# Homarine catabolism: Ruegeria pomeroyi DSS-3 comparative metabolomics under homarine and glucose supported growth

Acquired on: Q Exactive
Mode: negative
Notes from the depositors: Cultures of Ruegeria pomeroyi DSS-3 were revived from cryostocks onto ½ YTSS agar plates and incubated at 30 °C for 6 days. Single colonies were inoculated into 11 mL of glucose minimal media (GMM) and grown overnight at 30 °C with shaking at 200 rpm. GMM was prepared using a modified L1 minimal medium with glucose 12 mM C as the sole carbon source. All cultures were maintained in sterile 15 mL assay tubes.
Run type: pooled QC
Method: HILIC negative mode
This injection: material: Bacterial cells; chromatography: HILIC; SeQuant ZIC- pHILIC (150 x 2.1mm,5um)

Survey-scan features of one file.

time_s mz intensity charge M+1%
1467 106.016 1.6e5 - -
1467 64.018 1.0e5 - -
1467 140.965 9.2e4 - -
1467 201.041 7.7e4 - -
1467 94.012 6.6e4 - -
1467 122.071 6.3e4 - -
1467 73.039 6.1e4 - -
1468 140.034 1.7e5 - -
1468 175.025 1.0e5 - -
1468 68.997 8.2e4 - -
1468 208.084 7.2e4 - -
1469 127.039 7.0e4 - -
1469 223.047 5.6e4 - -
1470 169.036 8.5e4 - -
1470 118.050 4.8e4 - -
1471 176.057 1.6e5 - -
1471 211.083 7.0e4 - -
1471 214.081 1.0e5 - -
1471 139.033 8.4e4 - -
1471 152.082 7.5e4 - -
1472 99.008 2.0e5 - -
1472 61.002 1.7e5 - -
1472 121.028 1.3e5 - -
1472 188.046 1.3e5 - -
1472 61.004 1.1e5 - -
1472 278.090 1.0e5 - -
1472 155.009 9.7e4 - -
1472 231.089 8.4e4 - -
1472 180.958 6.4e4 - -
1472 226.073 5.5e4 - -
1474 93.028 1.7e5 - -
1474 61.009 1.1e5 - -
1474 247.083 6.2e4 - -
1474 275.090 6.1e4 - -
1475 107.043 3.9e5 - -
1475 198.051 2.3e5 - -
1475 195.052 2.3e5 - -
1475 232.084 2.1e5 - -
1475 121.003 2.1e5 - -
1475 174.030 1.4e5 - -
1475 174.041 1.3e5 - -
1475 75.019 1.2e5 - -
1475 127.998 1.0e5 - -
1475 142.050 8.9e4 - -
1475 128.054 7.0e4 - -
1476 147.030 3.0e5 - -
1476 207.052 2.5e5 - -
1476 159.030 2.4e5 - -
1476 206.068 2.0e5 - -
1476 129.055 1.3e5 - -
1476 139.061 1.3e5 - -
1476 262.095 1.1e5 - -
1476 226.809 1.0e5 - -
1476 103.029 9.9e4 - -
1476 250.095 9.6e4 - -
1476 216.052 8.6e4 - -
1476 202.062 7.7e4 - -
1476 245.079 7.6e4 - -
1476 68.024 6.7e4 - -
1477 184.072 1.6e5 - -
1477 276.074 8.5e4 - -
1477 140.009 7.1e4 - -
1478 112.027 1.2e5 - -
1478 63.999 9.5e4 - -
1478 130.050 9.3e4 - -
1478 108.008 8.5e4 - -
1478 226.812 6.3e4 - -
1478 61.027 6.0e4 - -
1479 136.014 2.9e5 - -
1479 126.038 1.8e5 - -
1479 94.040 1.7e5 - -
1479 128.009 1.7e5 - -
1479 121.028 1.6e5 - -
1479 138.038 1.6e5 - -
1479 237.063 1.4e5 - -
1479 158.046 1.0e5 - -
1479 70.029 8.4e4 - -
1479 123.008 8.3e4 - -
1479 169.051 5.9e4 - -
1480 85.039 4.1e5 - -
1480 130.014 3.0e5 - -
1480 115.050 2.9e5 - -
1480 87.044 2.3e5 - -
1480 90.018 2.2e5 - -
1480 80.013 1.9e5 - -
1480 61.016 1.8e5 - -
1480 114.030 1.3e5 - -
1480 200.067 1.3e5 - -
1480 119.060 1.2e5 - -
1480 264.074 1.0e5 - -
1480 111.027 9.5e4 - -
1481 230.068 1.4e5 - -
1481 84.044 1.0e5 - -
1481 267.074 9.4e4 - -
1481 151.038 8.2e4 - -
1481 76.011 6.7e4 - -
1482 167.045 3.8e5 - -
1482 100.984 2.0e5 - -
1482 147.019 1.5e5 - -
1482 251.079 1.1e5 - -
1482 172.036 8.0e4 - -
1482 220.073 7.7e4 - -
1482 192.060 7.0e4 - -
1482 228.070 5.9e4 - -
1483 107.037 9.6e4 - -
1483 283.068 6.5e4 - -
1483 131.024 6.0e4 - -
1483 180.060 5.2e4 - -
1484 156.041 3.7e5 - -
1484 115.039 1.9e5 - -
1484 128.045 1.9e5 - -
1484 124.003 1.8e5 - -
1484 208.072 1.4e5 - -
1484 193.036 1.1e5 - -
1484 196.036 1.1e5 - -
1484 136.998 1.0e5 - -
1484 141.049 9.3e4 - -
1484 125.046 8.1e4 - -
1484 222.052 7.5e4 - -
1485 101.023 3.8e5 - -
1485 109.003 3.8e5 - -
1485 112.014 3.0e5 - -
1485 134.071 2.2e5 - -
1485 132.029 1.8e5 - -
1485 235.083 1.5e5 - -
1485 151.025 1.4e5 - -
1485 142.014 1.4e5 - -
1485 145.024 1.3e5 - -
1485 71.024 1.2e5 - -
1485 104.034 1.2e5 - -
1485 140.054 1.1e5 - -
1485 67.001 9.7e4 - -
1485 194.068 9.0e4 - -
1485 123.992 7.8e4 - -
1485 103.039 6.4e4 - -
1486 117.018 2.2e5 - -
1486 149.054 2.0e5 - -
1486 183.040 2.0e5 - -
1486 121.028 1.3e5 - -
1486 248.079 1.2e5 - -
1486 164.065 9.3e4 - -
1486 66.034 7.3e4 - -
1486 249.063 6.6e4 - -
1486 74.993 2.9e5 - -
1486 171.040 2.3e5 - -
1486 219.052 1.4e5 - -
1486 88.039 1.4e5 - -
1486 225.063 1.2e5 - -
1486 185.056 1.1e5 - -
1486 239.078 1.1e5 - -
1486 87.027 1.1e5 - -
1486 150.049 9.1e4 - -
1486 227.078 6.8e4 - -
1486 153.077 6.0e4 - -
1487 89.013 3.4e5 - -
1487 194.056 3.3e5 - -
1487 154.025 2.7e5 - -
1487 192.041 2.2e5 - -
1487 141.066 1.9e5 - -
1487 135.038 1.7e5 - -
1487 153.049 1.6e5 - -
1487 165.077 1.5e5 - -
1487 186.051 1.4e5 - -
1487 124.998 1.3e5 - -
1487 108.038 1.1e5 - -
1487 100.022 1.0e5 - -
1487 136.039 9.7e4 - -
1487 181.036 9.0e4 - -
1487 114.055 8.5e4 - -
1487 166.053 7.7e4 - -
1487 275.090 7.6e4 - -
1487 174.078 6.3e4 - -
1487 259.095 5.8e4 - -
1488 123.030 2.8e5 - -
1488 167.057 2.5e5 - -
1488 142.025 2.4e5 - -
1488 159.040 1.9e5 - -
1488 169.061 1.6e5 - -
1488 126.066 1.1e5 - -
1488 95.060 9.8e4 - -
1488 84.021 9.8e4 - -
1489 112.998 4.0e5 - -
1489 96.019 2.9e5 - -
1489 169.025 1.8e5 - -
1489 153.041 1.6e5 - -
1489 162.959 7.4e4 - -
1489 214.078 7.0e4 - -
1489 278.089 6.8e4 - -
1489 215.068 6.5e4 - -
1490 102.055 1.7e5 - -
1490 266.090 7.6e4 - -
1491 201.041 1.1e5 - -
1491 224.067 9.6e4 - -
1491 211.047 9.1e4 - -
1491 64.018 8.8e4 - -
1491 161.082 8.5e4 - -
1491 148.062 7.4e4 - -
1491 216.052 5.6e4 - -
1492 79.029 3.0e5 - -
1492 165.030 2.2e5 - -
